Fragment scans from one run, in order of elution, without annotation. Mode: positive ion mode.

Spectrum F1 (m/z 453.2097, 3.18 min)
453.2101 99
451.2154 100
394.2145 5
393.2099 31
305.1124 4
129.1030 4
120.0806 3
110.0708 3

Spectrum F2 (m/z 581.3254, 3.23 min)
544.2778 6
529.3130 6
521.3206 4
424.2669 8
407.2423 4
363.2034 4
358.7183 6
358.2167 11
335.2093 4
328.2173 6
327.2151 31
310.1922 16
309.6910 35
299.2201 7
295.6935 7
280.1377 17
279.1349 100
266.1509 5
261.1639 38
253.1477 5
247.1667 14
214.1308 15
213.1394 10
199.1416 5
197.1040 11
195.1146 7
126.0545 4
70.0649 15

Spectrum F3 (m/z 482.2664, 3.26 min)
482.2666 55
482.1440 2
481.8870 2
481.5536 3
481.2643 100

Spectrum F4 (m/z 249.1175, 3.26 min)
249.1183 44
234.0730 7
233.0706 100
231.0555 5
227.1045 50
225.0640 8
215.0592 5
207.0550 75
205.0912 34
196.0864 6
190.0481 7
189.0440 94
187.0278 5
183.0784 35
181.0384 16
174.0729 9
163.0285 68
161.0654 55
152.0600 8
148.0574 6
146.0212 5
145.0176 95
143.0021 6
139.0519 33
126.0439 13
119.0011 19
117.0384 6
100.9912 43

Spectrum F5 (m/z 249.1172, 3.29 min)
249.1180 28
234.0738 8
233.0707 90
231.0573 5
227.1050 41
225.0652 8
215.0599 5
207.0543 77
205.0921 30
196.0853 8
190.0477 6
189.0440 91
187.0278 6
183.0777 41
181.0393 28
174.0727 12
163.0282 73
161.0650 53
152.0595 9
148.0565 6
145.0175 100
143.0018 5
139.0519 31
137.0121 8
130.0470 4
126.0437 8
119.0020 19
100.9911 50

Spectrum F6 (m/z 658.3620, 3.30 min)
658.3604 7
578.3413 7
545.2798 6
544.2772 14
519.2984 8
483.7809 5
481.2889 10
453.2940 10
435.7551 10
435.2536 21
387.7316 6
387.2293 20
386.7272 41
372.7300 10
368.2054 16
338.7026 16
338.2015 39
330.1855 13
324.7050 6
324.2044 14
282.1604 6
280.1377 17
279.1346 100
266.1511 7
233.1317 8
195.1136 8
126.0547 5
70.0650 10

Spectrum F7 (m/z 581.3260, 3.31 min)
557.3101 4
544.2774 5
529.3109 6
521.3224 4
432.2607 5
424.2663 5
407.2458 4
358.2150 13
328.2165 7
327.2153 31
310.1916 18
309.6905 27
299.2180 8
295.6924 4
280.1371 16
279.1347 100
261.1640 39
253.1489 6
247.1683 10
214.1289 15
213.1377 12
199.1437 4
197.1052 8
195.1153 7
182.0816 4
136.0765 4
126.0560 5
70.0648 16

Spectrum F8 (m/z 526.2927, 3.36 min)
526.6960 1
526.2927 64
526.2139 2
525.9412 3
525.6774 2
525.5930 3
525.2906 100

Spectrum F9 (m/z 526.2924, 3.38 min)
526.6961 1
526.2923 54
526.2134 2
525.9401 2
525.6768 2
525.5930 2
525.2900 100

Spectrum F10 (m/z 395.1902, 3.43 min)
393.2104 100
373.1724 3
372.1672 8
285.1352 2
235.1200 12
226.1010 3
225.0986 22
208.0734 5
207.1259 3
197.1051 5
167.0928 2
166.0612 6
138.0668 2
136.0757 4
129.1018 3
120.0804 7
110.0715 18
70.0641 2

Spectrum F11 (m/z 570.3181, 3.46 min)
570.3185 100
293.1440 1

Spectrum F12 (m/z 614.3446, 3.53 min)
614.3447 100
315.6584 1
315.1569 1

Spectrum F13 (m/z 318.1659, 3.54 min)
316.1587 29
315.6589 100
315.1565 13
278.1001 23
277.0963 51
252.0842 17
251.0808 38
234.0740 40
233.0703 96
218.0989 9
208.0580 16
207.0552 61
196.0858 13
195.0614 10
193.0646 12
190.0470 17
189.0441 80
183.0784 12
181.0390 13
175.0562 9
174.0739 17
163.0285 41
161.0648 29
145.0176 53
139.0507 11
120.0476 13
111.0421 12
100.9906 17

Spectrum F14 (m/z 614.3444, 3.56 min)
614.6583 1
614.3445 57
614.0440 2
613.7595 1
613.6709 2
613.3423 100

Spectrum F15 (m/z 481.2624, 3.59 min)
481.2618 100
479.2469 82
398.1833 4
348.2046 5
336.1558 2
330.1911 3
301.1302 5
277.1191 6
273.1350 6
250.1268 2
249.1236 13
236.1227 3
235.1195 25
215.1405 3
207.1235 9
173.0928 9
166.0614 5
136.0750 5
121.0837 5
120.0808 47
110.0720 9
103.0539 3
70.0652 3

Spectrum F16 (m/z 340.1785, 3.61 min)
340.1785 27
338.1721 34
337.6718 100
337.1706 15
321.1242 12
315.6594 28
315.1579 10
278.1009 17
277.0959 40
259.0867 11
252.0840 9
251.0809 31
234.0735 21
233.0701 75
218.0988 10
207.0548 39
196.0858 14
190.0469 10
189.0440 50
183.0784 9
177.1134 11
174.0729 10
163.0285 29
161.0645 14
145.0173 30
133.0857 26
100.9907 12
89.0594 33

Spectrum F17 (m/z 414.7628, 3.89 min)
375.1848 4
239.1490 5
221.1380 4
179.1238 4
177.1116 32
146.0939 5
138.0651 4
136.0781 5
134.0889 7
133.0857 71
130.0668 6
120.0797 8
110.0728 5
102.0677 13
90.0643 7
89.0594 100
87.0465 4
80.0532 6

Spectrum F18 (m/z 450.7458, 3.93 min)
450.7448 100
448.7328 1
448.2375 4
447.7364 8
447.2402 1
437.2356 2
425.7226 1
393.2071 1
391.1945 2
331.1749 2
261.1301 2
243.1193 1
233.0683 1
221.1387 5
207.0554 1
199.0943 2
188.1034 2
178.1153 2
177.1127 15
166.0889 5
144.0770 10
134.0896 4
133.0858 25
131.0699 1
89.0592 26

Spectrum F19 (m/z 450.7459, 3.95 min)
450.7490 100
275.1278 16
221.1389 28
177.1114 37
155.0807 20
143.1172 22
134.0880 23
133.0871 69
120.0828 51
110.0716 19
89.0591 98
86.0943 19

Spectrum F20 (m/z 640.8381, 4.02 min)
625.3329 5
586.3077 5
585.3045 15
534.3104 7
533.3074 19
505.3145 8
462.2719 7
436.2584 7
434.2788 5
408.2626 5
365.2177 5
337.2261 4
324.1750 4
323.1733 20
295.1768 4
264.1426 21
263.1395 100
261.1240 6
252.1335 8
233.1277 7
226.1181 9
212.1388 9
195.1137 4
188.1070 5
166.0856 5
155.0817 5
136.0759 9
70.0640 11

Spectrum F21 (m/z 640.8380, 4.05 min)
625.3355 5
585.3024 12
534.3122 8
533.3063 16
505.3132 9
462.2699 8
436.2540 6
434.2763 5
408.2654 6
365.2203 5
337.2245 6
323.1714 18
295.1769 6
264.1417 17
263.1393 100
261.1264 7
252.1350 9
233.1286 6
226.1189 9
212.1407 13
195.1114 5
166.0864 5
155.0813 5
136.0751 10
126.0557 5
120.0803 4
115.0878 5
70.0645 15

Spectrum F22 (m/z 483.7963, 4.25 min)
482.2649 24
481.2623 100
481.2043 2
298.1364 2
177.1138 4
133.0862 7
89.0602 3

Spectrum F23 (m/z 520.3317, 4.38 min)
518.3013 13
517.2943 17
459.2840 12
180.1019 14
177.1125 43
133.0846 100
89.0581 65

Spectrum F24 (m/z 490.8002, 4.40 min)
489.2696 24
192.1370 28
177.1107 76
135.0034 48
134.0902 34
133.0848 92
132.9850 23
129.1001 26
117.0900 34
90.9750 24
89.0588 100
87.0438 53

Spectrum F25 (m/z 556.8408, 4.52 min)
208.1567 10
177.1126 51
153.1240 11
153.0995 11
144.0770 25
136.0753 19
134.0882 12
133.0849 100
131.0694 15
129.1001 11
124.0782 10
89.0587 27

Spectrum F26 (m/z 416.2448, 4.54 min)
414.3377 9
277.2145 25
239.1477 22
171.1155 11
165.0912 100
164.9223 8
141.0518 10
138.1008 10
137.0941 21
135.1161 9
133.0856 23
121.0999 10
107.0833 13
89.0576 17

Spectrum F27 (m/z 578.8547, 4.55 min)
437.2518 11
405.1914 11
221.1336 13
177.1109 62
175.0936 12
151.0854 22
144.0778 15
134.0873 18
133.0849 82
131.0718 14
89.0590 100

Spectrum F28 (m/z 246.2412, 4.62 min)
246.2412 100
228.2313 16
202.2197 3
184.2056 3
124.0885 3
106.0845 14
102.0908 7
88.0747 18

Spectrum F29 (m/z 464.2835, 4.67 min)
462.2703 10
461.2677 29
451.2576 4
305.1577 4
283.1735 19
181.0249 3
177.1125 13
173.0910 4
166.0938 14
165.0893 100
147.1003 3
137.0960 15
133.0835 33
124.0748 3
89.0584 18

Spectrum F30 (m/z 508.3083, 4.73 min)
506.2961 8
505.2938 16
349.1770 3
347.1699 4
328.1989 4
327.1987 28
177.1116 20
175.0948 2
166.0937 16
165.0896 100
137.0946 18
135.0032 2
134.0868 3
133.0847 35
89.0584 24
85.0642 2

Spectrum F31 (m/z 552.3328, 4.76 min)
550.3217 14
549.3201 38
437.2242 4
415.1842 3
391.1864 3
371.2215 23
309.1842 3
280.9246 3
221.1397 3
191.1309 4
177.1113 14
173.0977 4
166.0938 8
165.0897 100
137.0945 24
133.0850 27
120.0805 4
90.0643 3
89.0577 19
87.0450 4

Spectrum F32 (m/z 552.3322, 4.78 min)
550.3201 6
549.3162 11
391.1911 2
372.2263 5
371.2238 26
239.1473 3
221.1335 6
178.1147 2
177.1099 20
167.0970 2
166.0918 14
165.0894 100
137.0948 11
134.0886 4
133.0842 35
90.0630 3
89.0587 21
87.0432 3

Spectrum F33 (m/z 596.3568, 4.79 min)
594.3475 12
593.3454 28
416.2529 4
415.2492 36
371.2204 2
309.1883 3
221.1354 5
178.1124 3
177.1110 26
166.0925 11
165.0894 100
158.0907 2
147.0989 2
137.0945 19
134.0869 3
133.0846 41
89.0584 19
87.0436 2

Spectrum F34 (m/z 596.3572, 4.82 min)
596.3528 10
594.3430 6
593.3440 17
417.2503 3
416.2522 7
415.2486 36
371.2291 2
327.1964 4
309.1900 3
221.1347 3
178.1125 3
177.1116 24
175.0958 2
166.0910 11
165.0894 100
137.0949 15
134.0878 6
133.0846 42
90.0622 3
89.0590 25
73.0292 2

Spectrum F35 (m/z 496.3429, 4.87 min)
393.1881 6
389.2095 21
349.1821 10
328.1967 12
327.1974 79
283.1725 10
254.2108 11
239.1499 8
221.1341 10
197.1523 18
195.1332 6
178.1134 9
177.1087 30
153.1267 17
135.1155 11
134.0907 18
133.0846 100
109.0990 13
89.0585 73

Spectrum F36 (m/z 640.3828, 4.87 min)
640.3771 15
638.3666 7
637.3649 20
623.3578 2
479.2448 3
460.2772 14
459.2743 39
415.2444 6
371.2259 5
353.2166 2
265.1609 4
239.1452 3
221.1338 7
210.1123 2
178.1154 3
177.1112 29
175.0939 5
167.0969 2
166.0934 18
165.0891 100
144.0755 5
137.0931 12
136.0755 3
134.0855 3
133.0842 48
131.0664 3
89.0586 33
87.0420 5

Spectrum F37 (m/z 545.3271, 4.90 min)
545.3234 100
543.7928 7
543.2914 9
542.2551 12
433.2346 6
359.1914 6
243.1157 6
221.1322 5
199.0925 8
177.1095 24
171.0998 5
166.0900 11
146.0911 5
144.0757 15
133.0839 38
124.0791 9
102.0659 9
89.0580 33
80.0518 7

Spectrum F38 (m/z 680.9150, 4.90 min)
504.3028 10
503.3018 26
503.2380 5
415.2489 5
327.2039 5
265.1629 7
221.1340 9
191.1234 9
177.1099 42
175.0953 12
165.0899 58
148.1024 6
147.1029 5
144.0741 8
137.0951 15
136.0751 9
134.0898 6
133.0845 100
129.0937 11
110.0728 7
102.0645 10
89.0591 57
87.0412 6

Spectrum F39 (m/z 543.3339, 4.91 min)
541.2538 53
433.2370 26
375.1963 5
372.2284 12
371.2222 42
327.2014 6
283.1755 5
221.1375 7
198.1602 6
197.1498 13
195.1182 5
177.1100 40
166.0893 7
154.1308 7
153.1269 13
151.0893 5
144.0762 6
140.0653 6
134.0876 10
133.0845 100
124.0791 10
110.0697 5
103.0708 5
102.0651 11
89.0584 61
87.0432 6
80.0537 6
73.0252 5

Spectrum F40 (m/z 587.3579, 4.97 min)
585.2781 28
558.0032 11
477.2701 9
437.2282 7
416.2561 12
415.2517 26
371.2312 6
348.8448 5
327.1981 7
265.1686 5
243.1509 5
221.1345 10
197.1498 5
177.1105 50
175.1069 5
153.1263 9
144.0735 8
134.0885 11
133.0844 100
117.0875 6
110.0682 8
89.0584 53
87.0432 10

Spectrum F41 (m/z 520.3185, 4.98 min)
477.2518 9
345.1847 14
221.1367 25
199.0896 24
195.1094 12
177.1093 30
175.0947 10
144.0742 9
136.0746 10
133.0827 100
124.0784 23
89.0583 82
87.0421 25
80.0546 12

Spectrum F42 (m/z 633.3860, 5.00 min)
631.3577 18
630.2999 8
605.5103 8
521.2889 24
451.2424 10
257.1382 8
221.1354 9
210.1145 8
199.0928 7
188.1002 12
177.1087 52
166.0874 21
147.0995 9
146.0934 20
144.0745 24
134.0872 24
133.0842 100
129.0866 11
103.0709 10
89.0577 62
87.0428 10

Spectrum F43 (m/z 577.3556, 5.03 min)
575.3123 10
553.3179 6
221.1327 18
199.0894 7
184.0696 8
177.1099 37
175.1160 6
175.0936 5
173.1113 9
166.0869 13
155.1003 6
147.0980 8
144.0735 11
136.0741 7
133.0839 100
131.0876 12
124.0782 14
102.0644 11
89.0585 41
87.0616 7
87.0427 7
73.0262 9

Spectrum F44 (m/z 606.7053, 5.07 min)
389.1980 5
299.1166 9
231.1331 8
221.1369 5
199.0901 6
191.1302 5
190.1147 7
177.1078 35
166.0826 5
155.0979 5
147.0980 5
146.0900 12
144.0739 15
135.0003 5
134.0859 8
133.0832 100
124.0787 14
103.0738 7
102.0657 11
101.0582 6
89.0587 56
87.0430 9
80.0543 10
73.0264 5

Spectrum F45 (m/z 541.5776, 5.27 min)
539.2907 10
495.2620 5
419.2160 6
407.2197 7
393.2008 6
301.1573 5
278.0959 5
265.1580 6
243.1168 6
233.0657 6
221.1326 7
210.1133 6
199.0894 8
195.1152 9
188.1000 7
177.1103 34
166.0885 9
147.0992 12
140.0903 6
134.0845 5
133.0829 100
124.0781 16
103.0737 5
102.0651 15
90.0641 10
89.0567 43
87.0419 13
73.0280 10

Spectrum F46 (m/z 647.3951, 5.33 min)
645.8631 16
645.3622 25
644.0107 5
433.2232 5
221.1346 16
199.0908 7
191.1258 14
188.0999 7
177.1095 64
175.0931 8
173.0940 7
168.1081 6
166.0898 9
155.0953 6
151.0837 8
146.0911 8
144.0744 9
134.9992 6
133.0833 100
131.0677 8
129.0903 14
124.0798 12
123.0622 5
103.0738 6
102.0645 10
89.0576 49
87.0429 14
73.0278 11

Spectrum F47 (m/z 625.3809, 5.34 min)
623.0233 23
622.0196 100
558.0078 4
540.9981 3
539.9995 14
477.9817 4
475.9860 3
455.9814 3
415.9674 2
413.9709 2
393.9657 3
331.9485 2
133.0838 3
89.0583 3

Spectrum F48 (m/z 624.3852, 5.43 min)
622.0317 100
558.0188 3
540.0087 12
477.9918 4
475.9973 2
455.9879 3
393.9716 2
133.0868 3
89.0602 3

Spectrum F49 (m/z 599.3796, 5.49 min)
583.8488 7
389.2195 8
221.1404 12
199.0979 8
191.1307 13
188.1044 7
178.1203 5
177.1152 54
173.1006 13
168.1107 5
166.0895 6
158.0945 5
155.1004 7
151.0862 9
147.1042 20
146.0970 7
144.0800 8
134.0907 10
133.0877 100
131.0900 8
129.0940 7
124.0828 10
102.0690 24
101.0614 5
89.0609 80
87.0456 15
80.0560 10
73.0295 8

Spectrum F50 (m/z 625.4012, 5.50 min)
623.0410 25
622.0391 100
558.0275 4
541.0167 2
540.0142 12
477.9975 5
476.0036 3
455.9958 2
413.9861 2
393.9790 2
177.1150 4
133.0879 6
89.0608 4

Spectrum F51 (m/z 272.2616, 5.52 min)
272.2609 100
254.2492 2
210.1229 4
131.0027 3
105.0723 3
104.0710 22
86.0618 2
74.0619 2

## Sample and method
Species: Homo sapiens
Acquired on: maXis
Preparation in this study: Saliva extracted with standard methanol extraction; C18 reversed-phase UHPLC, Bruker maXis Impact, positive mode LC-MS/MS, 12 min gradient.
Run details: extract: methanol; treatment: after tooth brushing; material: saliva; time: time point 2
Project: SEED - Saliva Metabolomics
Tags: SEED, Saliva
